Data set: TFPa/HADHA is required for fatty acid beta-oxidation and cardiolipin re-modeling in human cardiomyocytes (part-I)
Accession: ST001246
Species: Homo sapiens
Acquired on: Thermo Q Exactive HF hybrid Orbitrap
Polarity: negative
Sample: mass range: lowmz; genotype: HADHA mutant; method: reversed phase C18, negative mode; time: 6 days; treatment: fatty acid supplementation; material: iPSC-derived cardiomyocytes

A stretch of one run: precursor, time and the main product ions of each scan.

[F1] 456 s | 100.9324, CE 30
(99.9246, 608)
(100.9324, 999)

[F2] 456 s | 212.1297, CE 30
(92.0493, 287)
(134.0272, 55)
(136.0427, 201)
(141.0004, 277)
(146.0966, 449)
(148.1121, 999)
(156.0115, 214)

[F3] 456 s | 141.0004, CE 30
(94.9744, 828)
(136.8150, 999)

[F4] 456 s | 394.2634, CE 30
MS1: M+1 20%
(100.0350, 749)
(125.8712, 999)
(285.7844, 866)

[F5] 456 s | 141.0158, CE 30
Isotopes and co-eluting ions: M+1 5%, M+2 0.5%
(79.9748, 200)
(114.0087, 184)
(118.1574, 200)
(141.0193, 999)

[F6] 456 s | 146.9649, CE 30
(78.3485, 907)
(118.5550, 999)

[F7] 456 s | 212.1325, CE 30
(92.0493, 277)
(134.0268, 55)
(136.0427, 223)
(141.0005, 292)
(146.0966, 466)
(148.1122, 999)
(156.0115, 206)

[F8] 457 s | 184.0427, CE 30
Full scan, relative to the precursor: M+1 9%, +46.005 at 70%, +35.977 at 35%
(76.9687, 55)
(94.9791, 33)
(122.9031, 10)
(154.0993, 8)
(157.0513, 14)
(166.0322, 116)
(184.0428, 999)

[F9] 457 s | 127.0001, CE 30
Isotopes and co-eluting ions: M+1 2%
(76.2517, 864)
(81.5718, 866)
(90.2297, 891)
(102.8184, 999)

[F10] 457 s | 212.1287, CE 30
(92.0494, 289)
(136.0427, 233)
(141.0004, 327)
(146.0965, 466)
(148.1122, 999)
(156.0117, 194)

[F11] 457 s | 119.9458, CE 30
(120.0194, 100)
(120.0554, 999)

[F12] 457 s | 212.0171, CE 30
(92.0494, 264)
(134.0271, 58)
(136.0426, 239)
(141.0004, 306)
(146.0965, 457)
(148.1121, 999)
(156.0115, 199)

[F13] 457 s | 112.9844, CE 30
(70.9272, 867)
(71.9755, 753)
(85.0693, 867)
(86.0497, 930)
(93.0254, 763)
(93.1242, 999)
(94.1052, 938)
(96.9098, 904)
(103.1434, 974)

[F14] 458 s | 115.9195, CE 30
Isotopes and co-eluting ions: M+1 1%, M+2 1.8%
(89.0132, 310)
(95.9844, 53)
(99.9246, 256)
(115.9195, 999)

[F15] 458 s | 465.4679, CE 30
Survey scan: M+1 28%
(147.9551, 6)
(220.2058, 10)
(465.4682, 999)

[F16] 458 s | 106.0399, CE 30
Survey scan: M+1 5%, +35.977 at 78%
(77.3269, 32)
(81.7127, 30)
(90.0083, 29)
(106.0398, 999)

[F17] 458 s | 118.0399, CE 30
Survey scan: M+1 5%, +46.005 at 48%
(91.0289, 393)
(100.9252, 218)
(118.0402, 999)

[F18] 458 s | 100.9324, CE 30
(83.9292, 6)
(100.9324, 999)

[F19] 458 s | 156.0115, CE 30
(78.9722, 17)
(79.9800, 16)
(92.0493, 390)
(119.9752, 10)
(129.0444, 20)
(135.8939, 10)
(156.0115, 999)

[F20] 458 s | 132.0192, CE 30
(77.0134, 999)
(91.0287, 392)
(121.0523, 262)

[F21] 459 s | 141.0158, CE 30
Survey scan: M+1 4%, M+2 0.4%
(87.5358, 712)
(107.8651, 607)
(121.9166, 672)
(134.4831, 597)
(141.0198, 999)

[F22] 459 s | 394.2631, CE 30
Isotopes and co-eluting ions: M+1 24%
(160.0268, 321)
(217.9610, 999)
(275.2896, 366)
(275.7369, 302)
(278.0454, 351)
(282.8170, 338)

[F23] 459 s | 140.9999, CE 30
(87.1792, 999)

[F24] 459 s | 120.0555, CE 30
(92.9791, 49)
(97.0585, 49)
(120.0556, 999)

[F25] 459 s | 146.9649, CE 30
(80.7372, 804)
(86.6660, 793)
(89.8388, 835)
(100.7850, 922)
(116.7158, 999)
(121.1715, 917)

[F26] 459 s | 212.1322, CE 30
(92.0493, 257)
(136.0426, 217)
(141.0005, 309)
(146.0966, 445)
(148.1122, 999)
(156.0117, 217)
(212.1360, 83)

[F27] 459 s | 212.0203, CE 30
(92.0493, 302)
(136.0427, 228)
(141.0004, 336)
(146.0965, 432)
(148.1122, 999)
(156.0115, 224)

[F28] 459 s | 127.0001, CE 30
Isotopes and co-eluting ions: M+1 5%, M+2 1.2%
(76.3773, 968)
(79.2771, 937)
(90.6455, 999)

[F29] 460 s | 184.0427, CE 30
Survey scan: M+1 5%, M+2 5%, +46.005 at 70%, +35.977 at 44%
(76.9687, 57)
(79.9922, 8)
(94.9793, 20)
(116.9278, 9)
(157.0513, 15)
(166.0322, 134)
(182.0277, 14)
(184.0427, 999)

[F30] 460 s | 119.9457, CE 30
(74.8016, 890)
(89.0849, 802)
(114.5777, 999)
